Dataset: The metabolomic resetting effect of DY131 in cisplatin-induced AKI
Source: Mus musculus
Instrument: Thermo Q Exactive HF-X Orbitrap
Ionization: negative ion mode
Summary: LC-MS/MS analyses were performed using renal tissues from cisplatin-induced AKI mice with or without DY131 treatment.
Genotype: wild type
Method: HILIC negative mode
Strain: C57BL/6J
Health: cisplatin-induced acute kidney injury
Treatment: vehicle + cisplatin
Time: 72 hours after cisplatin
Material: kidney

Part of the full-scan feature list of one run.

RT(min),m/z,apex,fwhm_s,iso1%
1.37,127.039,1.3e5,19,-
1.37,92.024,6.8e4,23,-
1.37,285.035,5.8e4,5,-
1.38,110.697,1.8e5,6,-
1.38,420.997,1.6e5,5,-
1.38,289.067,8.7e4,9,-
1.40,192.033,7.3e4,8,-
1.40,239.078,5.9e4,15,-
1.40,144.001,5.7e4,6,-
1.41,190.053,1.9e5,32,-
1.45,163.017,2.2e5,12,-
1.46,136.942,1.6e5,57,-
1.46,294.101,6.3e4,9,-
1.48,166.050,2.2e5,15,-
1.48,179.055,1.3e5,25,-
1.48,114.018,8.1e4,9,-
1.48,894.617,5.6e4,9,-
1.48,980.582,4.9e4,10,-
1.48,326.187,3.7e4,7,-
1.49,824.580,8.7e4,8,-
1.49,870.615,7.2e4,7,-
1.49,217.002,6.8e4,10,-
1.49,409.080,6.5e4,7,-
1.49,270.977,3.5e4,5,-
1.51,838.560,6.9e4,6,-
1.51,109.941,5.6e4,6,-
1.51,228.990,3.3e4,7,-
1.51,72.008,3.3e4,5,-
1.52,278.106,1.5e5,17,-
1.52,199.108,1.1e5,8,-
1.52,193.008,2.9e4,5,-
1.54,248.078,2.5e5,10,-
1.54,845.610,1.6e5,13,-
1.54,892.608,1.6e5,31,-
1.54,156.000,5.5e4,9,-
1.55,308.099,1.2e5,10,-
1.55,451.090,8.9e4,14,-
1.57,296.081,2.3e5,11,-
1.57,213.016,8.3e4,32,-
1.57,349.150,7.1e4,5,-
1.58,178.050,1.8e5,21,-
1.58,557.281,1.3e5,30,-
1.58,827.598,8.7e4,46,-
1.58,211.047,8.3e4,10,-
1.58,215.013,4.9e4,16,-
1.60,127.112,2.7e5,5,-
1.60,153.091,1.2e5,8,-
1.60,152.985,6.4e4,12,-
1.60,470.098,5.7e4,6,-
1.61,303.232,2.2e5,5,-
1.61,154.036,1.2e5,12,-
1.61,720.496,8.4e4,8,-
1.61,698.513,7.7e4,6,-
1.61,415.099,7.5e4,7,-
1.61,209.045,6.1e4,12,-
1.63,347.026,1.6e5,9,-
1.63,531.271,1.4e5,25,-
1.63,700.527,1.1e5,8,-
1.63,94.029,1.0e5,14,-
1.63,293.176,1.0e5,19,-
1.63,364.052,9.5e4,6,-
1.63,216.014,6.1e4,12,-
1.63,169.086,4.6e4,11,-
1.63,222.043,4.6e4,6,-
1.64,736.493,2.4e5,8,-
1.64,187.006,1.9e5,9,-
1.64,212.001,1.8e5,6,-
1.64,869.609,1.7e5,47,43
1.64,221.029,1.6e5,45,-
1.64,127.002,1.5e5,10,-
1.64,269.992,1.2e5,26,-
1.64,217.065,1.0e5,9,-
1.64,253.217,8.6e4,6,-
1.64,399.311,6.5e4,8,-
1.64,878.623,5.5e4,18,-
1.66,351.056,2.4e5,7,-
1.66,309.170,2.1e5,27,-
1.66,297.152,1.7e5,68,-
1.66,121.991,1.4e5,17,-
1.66,510.291,1.2e5,25,-
1.66,86.024,1.1e5,55,-
1.66,893.611,1.1e5,26,-
1.66,116.034,1.0e5,74,-
1.66,160.024,9.5e4,18,-
1.66,183.102,9.2e4,9,-
1.66,329.176,8.8e4,5,-
1.66,165.055,8.0e4,9,-
1.66,208.008,6.7e4,11,-
1.66,339.200,5.4e4,22,-
1.67,199.060,1.8e5,8,-
1.67,214.017,1.4e5,10,-
1.67,126.030,1.2e5,27,-
1.67,251.016,9.7e4,7,-
1.69,325.183,2.0e5,103,-
1.69,409.272,1.9e5,11,-
1.69,162.018,7.4e4,9,-
1.70,144.029,1.2e5,44,-
1.70,219.008,1.2e5,5,-
1.70,824.580,7.9e4,33,-
1.72,187.133,1.6e5,12,-
1.72,244.137,1.4e5,24,-
1.72,725.528,1.0e5,7,-
1.72,309.046,5.7e4,7,-
1.72,90.027,5.0e4,7,-
1.72,908.564,3.6e4,11,-
1.73,281.051,6.4e4,12,-
1.75,228.990,4.2e4,24,-
1.75,170.008,3.3e4,6,-
1.76,874.597,4.7e4,11,-
1.76,239.077,4.6e4,12,-
1.76,296.062,3.5e4,9,-
1.76,219.174,2.7e4,12,-
1.78,294.046,8.5e4,10,-
1.78,109.941,5.5e4,7,-
1.78,172.024,4.8e4,23,-
1.79,164.020,1.5e5,52,-
1.79,224.059,1.1e5,14,-
1.79,307.024,5.2e4,8,-
1.81,193.008,3.1e4,24,-
1.82,327.056,3.7e4,7,-
1.82,265.075,2.6e4,10,-
1.84,329.030,1.2e5,16,-
1.84,331.078,9.0e4,5,-
1.84,238.039,3.6e4,10,-
1.85,184.060,1.2e5,8,-
1.85,288.091,6.4e4,6,-
1.85,401.083,3.7e4,8,-
1.87,96.008,1.3e5,61,-
1.88,279.101,2.4e5,18,13
1.88,170.996,1.4e5,7,-
1.88,313.086,5.4e4,10,-
1.88,309.058,5.4e4,15,-
1.88,290.063,4.3e4,5,-
1.90,96.959,1.0e5,8,-
1.90,263.043,7.2e4,7,-
1.90,282.991,6.8e4,15,-
1.90,199.035,5.7e4,5,-
1.90,776.558,5.3e4,6,-
1.90,90.027,3.6e4,21,-
1.91,122.023,6.2e4,10,-
1.91,467.084,4.7e4,29,-
1.91,91.029,3.4e4,17,-
1.93,284.992,4.1e4,17,-
1.93,93.008,3.5e4,24,-
1.96,437.073,1.0e5,12,-
1.96,207.024,8.5e4,20,-
1.96,187.036,6.1e4,6,-
1.96,160.039,4.2e4,8,-
1.96,158.081,3.1e4,8,-
1.96,186.076,2.7e4,9,-
1.97,233.154,3.4e4,15,-
1.97,436.078,3.3e4,6,-
1.99,242.175,2.0e5,11,-
1.99,195.087,1.0e5,9,-
1.99,174.011,7.6e4,41,-
1.99,870.616,7.1e4,19,-
1.99,828.607,4.3e4,9,-
1.99,208.013,3.0e4,12,-
2.00,135.065,7.6e4,5,-
2.00,213.112,7.2e4,22,-
2.00,100.003,5.9e4,7,-
2.00,725.530,4.8e4,15,-
2.00,158.910,3.3e4,19,-
2.02,78.918,3.0e4,29,-
2.03,180.033,2.0e5,11,-
2.03,165.054,1.6e5,22,-
2.03,225.149,8.0e4,51,-
2.03,393.050,7.6e4,10,-
2.03,107.049,4.4e4,19,-
2.05,843.594,2.4e5,56,-
2.05,179.034,1.8e5,17,-
2.05,312.171,4.9e4,15,-
2.05,265.074,3.4e4,6,-
2.05,169.086,2.6e4,7,-
2.06,768.545,1.5e5,38,-
2.06,284.992,3.6e4,17,-
2.06,275.052,3.1e4,6,-
2.06,874.594,3.1e4,5,-
2.06,281.060,2.9e4,12,-
2.08,149.968,6.3e4,11,-
2.08,208.985,5.4e4,8,-
2.08,127.014,5.4e4,11,-
2.09,206.154,4.2e4,15,-
2.11,112.003,1.9e5,5,-
2.11,955.569,2.8e4,6,-
2.11,930.572,2.7e4,5,-
2.12,109.941,5.6e4,24,-
2.12,214.108,3.5e4,7,-
2.14,803.602,4.2e4,10,-
2.15,743.543,6.1e4,7,-
2.17,177.980,8.3e4,12,-
2.17,283.083,5.2e4,37,-
2.17,284.267,3.4e4,6,-
2.17,310.174,2.8e4,9,-
2.17,957.582,2.7e4,7,-
2.18,215.041,1.3e5,8,-
2.18,126.091,1.0e5,16,-
2.21,172.035,2.1e5,11,-
2.21,802.596,8.9e4,19,-
2.21,250.056,6.7e4,34,-
